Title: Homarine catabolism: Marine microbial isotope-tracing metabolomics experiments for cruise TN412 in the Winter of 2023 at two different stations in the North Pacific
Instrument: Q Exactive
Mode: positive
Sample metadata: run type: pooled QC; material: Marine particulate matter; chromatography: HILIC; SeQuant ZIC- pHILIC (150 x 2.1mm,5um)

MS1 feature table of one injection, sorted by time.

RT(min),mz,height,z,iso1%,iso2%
2.32,292.908,3.9e4,-,-,-
2.32,112.050,3.6e4,-,-,-
2.34,298.097,6.6e4,-,-,-
2.34,155.070,4.2e4,-,-,-
2.35,123.041,1.4e5,-,-,-
2.35,174.113,1.3e5,-,-,-
2.35,314.180,6.2e4,-,-,-
2.35,297.922,4.1e4,-,-,-
2.35,266.160,3.9e4,-,-,-
2.35,97.040,3.5e4,-,-,-
2.37,225.207,1.7e5,-,-,-
2.37,90.092,1.3e5,-,-,-
2.37,166.975,9.6e4,-,-,-
2.37,193.095,7.2e4,-,-,-
2.37,106.972,4.1e4,-,-,-
2.37,152.047,3.8e4,-,-,-
2.37,67.042,3.8e4,-,-,-
2.37,139.018,3.4e4,-,-,-
2.39,249.133,2.2e5,1,13,-
2.39,212.033,1.7e5,-,-,-
2.39,202.922,4.8e4,-,-,-
2.39,175.097,4.4e4,-,-,-
2.40,102.067,2.6e5,-,-,-
2.40,289.126,2.4e5,-,-,-
2.40,125.071,2.4e5,-,-,-
2.40,87.056,1.9e5,-,-,-
2.40,140.082,1.8e5,-,-,-
2.40,117.066,1.2e5,-,-,-
2.40,125.108,6.9e4,-,-,-
2.40,226.936,6.0e4,-,-,-
2.40,69.045,5.4e4,-,-,-
2.40,112.051,5.1e4,-,-,-
2.40,152.082,4.9e4,-,-,-
2.42,99.044,1.1e5,-,-,-
2.42,312.202,7.7e4,-,-,-
2.42,120.972,5.0e4,-,-,-
2.42,215.077,4.9e4,-,-,-
2.42,158.154,4.2e4,-,-,-
2.43,122.006,4.1e4,-,-,-
2.43,484.899,3.5e4,-,-,-
2.43,255.069,3.5e4,-,-,-
2.45,186.944,6.7e4,-,-,-
2.45,862.811,3.1e4,-,-,-
2.46,727.820,5.1e4,-,-,-
2.48,256.059,8.4e4,-,-,-
2.50,97.048,8.0e4,-,-,-
2.51,159.031,3.2e4,-,-,-
2.53,72.045,3.9e4,-,-,-
2.53,112.062,3.8e4,-,-,-
2.56,601.847,4.0e4,-,-,-
2.57,112.051,7.1e4,-,-,-
2.57,129.031,3.3e4,-,-,-
2.60,79.022,2.0e5,-,-,-
2.60,216.096,4.2e4,-,-,-
2.60,685.830,3.3e4,-,-,-
2.60,227.175,3.1e4,-,-,-
2.60,392.288,3.1e4,-,-,-
2.62,132.102,2.2e5,-,-,-
2.63,853.794,4.7e4,-,-,-
2.65,102.067,2.4e5,-,-,-
2.65,87.056,2.3e5,-,-,-
2.65,110.072,2.3e5,-,-,-
2.65,97.076,2.2e5,-,-,-
2.65,84.056,2.0e5,-,-,-
2.65,122.071,1.9e5,-,-,-
2.65,137.082,1.8e5,-,-,-
2.65,89.072,1.7e5,-,-,-
2.65,113.071,1.6e5,-,-,-
2.65,117.066,1.5e5,-,-,-
2.65,103.087,1.3e5,-,-,-
2.65,128.082,1.3e5,-,-,-
2.65,151.097,1.1e5,-,-,-
2.65,136.087,1.0e5,-,-,-
2.65,114.066,9.4e4,-,-,-
2.65,100.051,6.8e4,-,-,-
2.65,138.066,6.4e4,-,-,-
2.65,138.103,6.1e4,-,-,-
2.65,91.051,5.7e4,-,-,-
2.65,88.051,5.1e4,-,-,-
2.65,112.420,5.0e4,-,-,-
2.65,141.102,4.7e4,-,-,-
2.65,195.088,3.3e4,-,-,-
2.65,141.113,3.2e4,-,-,-
2.65,157.097,3.0e4,-,-,-
2.66,428.276,3.0e4,-,-,-
2.68,811.802,3.3e4,-,-,-
2.70,60.045,6.3e4,-,-,-
2.71,239.149,3.3e4,-,-,-
2.73,260.113,5.4e4,-,-,-
2.73,160.097,3.2e4,-,-,-
2.74,72.081,2.8e5,-,-,-
2.74,126.066,4.2e4,-,-,-
2.74,147.959,3.4e4,-,-,-
2.74,213.931,3.2e4,-,-,-
2.76,329.280,4.1e4,-,-,-
2.77,359.888,3.7e4,-,-,-
2.77,128.575,3.1e4,-,-,-
2.77,102.034,3.0e4,-,-,-
2.79,107.071,6.5e4,-,-,-
2.79,199.169,4.0e4,-,-,-
